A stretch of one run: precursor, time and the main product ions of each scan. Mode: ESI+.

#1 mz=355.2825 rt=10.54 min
105.033 5
353.206 5
355.283 100

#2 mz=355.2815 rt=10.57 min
149.060 5
355.281 100

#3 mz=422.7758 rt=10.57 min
109.102 6
152.996 47
162.979 23
180.990 100
199.002 20
365.139 5
421.206 7
421.257 6

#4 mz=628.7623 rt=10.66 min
115.075 4
117.092 5
155.081 3
157.118 2
174.072 4
175.135 5
186.124 2
232.115 4
247.049 3
249.062 4
261.134 4
317.174 17
318.177 3
331.210 3
351.226 2
365.150 3
389.255 6
409.264 5
438.288 4
438.794 2
447.291 8
448.300 2
467.312 5
496.334 3
496.840 3
505.337 6
525.851 3
554.373 3
563.378 7
564.379 3
583.396 3
621.415 8
622.421 3
626.508 3
628.761 100

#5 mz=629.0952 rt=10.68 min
99.081 3
115.076 5
117.091 5
155.080 3
174.073 8
175.070 3
175.133 4
203.093 9
209.032 3
232.116 5
233.173 3
313.198 4
317.173 18
331.206 3
351.224 3
365.146 4
380.247 5
387.236 3
389.253 7
409.270 6
409.772 3
438.289 7
438.787 3
447.292 13
467.309 6
467.811 3
496.335 4
505.331 10
525.349 4
539.271 3
554.370 3
563.373 8
564.376 3
621.416 9
622.423 4
629.096 100

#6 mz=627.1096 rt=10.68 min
115.075 24
117.091 40
155.079 28
157.104 26
174.073 44
175.133 49
186.124 26
203.092 42
232.114 32
233.176 22
247.048 18
249.059 17
313.198 24
317.173 100
331.207 22
342.220 20
371.240 24
380.247 39
389.253 50
409.270 49
409.770 21
438.288 41
438.791 20
447.292 74
467.310 28
496.329 30
503.318 24
505.332 52
506.338 17
525.346 31
563.375 54
564.383 24
621.419 46
622.426 31
624.035 49
625.500 23

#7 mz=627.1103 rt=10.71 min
99.080 32
117.092 65
157.104 42
174.072 49
175.133 54
186.125 43
203.092 38
204.092 29
232.117 29
233.176 33
249.062 36
313.200 61
317.172 57
342.222 30
351.227 46
371.240 33
380.248 54
389.249 89
390.252 29
409.271 53
409.771 31
438.286 52
438.790 35
447.293 98
448.295 34
467.310 49
467.818 40
496.331 53
496.835 29
505.338 81
525.354 32
563.374 100
564.382 35
621.419 84
622.421 34
624.036 81

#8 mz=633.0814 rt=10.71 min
155.079 14
174.072 43
175.073 11
203.093 24
204.092 9
207.017 11
209.030 19
232.113 25
233.113 12
247.048 14
249.062 25
251.060 12
261.135 21
262.136 11
289.094 8
290.159 9
305.088 12
307.107 18
309.100 9
317.172 11
365.146 19
389.248 8
423.185 15
447.289 11
481.231 12
505.331 19
539.271 12
563.379 19
597.312 14
621.417 25
622.424 9
629.092 16
629.430 100
629.765 93
630.097 50
630.443 10

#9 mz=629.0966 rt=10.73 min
115.075 2
117.091 5
157.103 2
174.074 5
175.069 2
175.133 3
203.093 4
209.031 2
232.114 4
247.046 2
249.063 5
261.136 2
307.104 2
313.196 3
331.204 3
351.227 4
365.147 2
371.240 3
380.245 5
389.251 8
390.256 2
409.267 5
409.767 2
438.289 6
438.792 3
447.294 10
448.300 2
467.314 4
496.333 3
496.831 3
505.335 9
506.336 2
563.374 7
621.419 9
622.421 3
629.096 100

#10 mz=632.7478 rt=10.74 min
117.091 4
155.079 4
174.073 13
175.071 4
183.076 3
203.093 11
204.088 3
209.031 8
232.114 13
233.113 4
247.046 6
249.064 9
251.057 6
261.136 5
290.156 4
305.090 3
307.103 7
328.184 3
347.137 3
365.146 7
367.142 3
389.252 4
423.186 5
447.296 7
481.232 5
505.335 8
539.274 7
563.380 9
597.309 6
621.419 11
628.761 8
629.095 56
629.431 100
629.765 52
630.097 20
630.432 7

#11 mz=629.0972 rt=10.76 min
99.081 3
115.076 2
117.091 4
157.122 2
174.074 6
175.071 3
175.133 3
186.125 3
203.094 4
209.033 3
232.114 5
249.064 3
261.136 3
307.106 3
313.200 4
331.210 3
371.237 4
380.247 5
389.253 7
390.256 2
409.268 4
409.772 3
429.286 2
438.288 6
438.793 2
447.293 11
448.297 3
467.311 4
496.333 3
505.336 9
506.339 3
525.354 3
563.377 6
621.420 9
622.422 3
629.097 100

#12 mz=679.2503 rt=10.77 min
337.106 51
338.109 9
365.137 100
366.140 24
367.143 2

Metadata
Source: Homo sapiens
Acquired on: maXis
Preparation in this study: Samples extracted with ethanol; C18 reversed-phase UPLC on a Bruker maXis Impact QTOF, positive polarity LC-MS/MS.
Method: C18 RP-UPLC maXis Impact positive mode
Clinical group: healthy late preterm infant
Material: oral cavity swab
MassIVE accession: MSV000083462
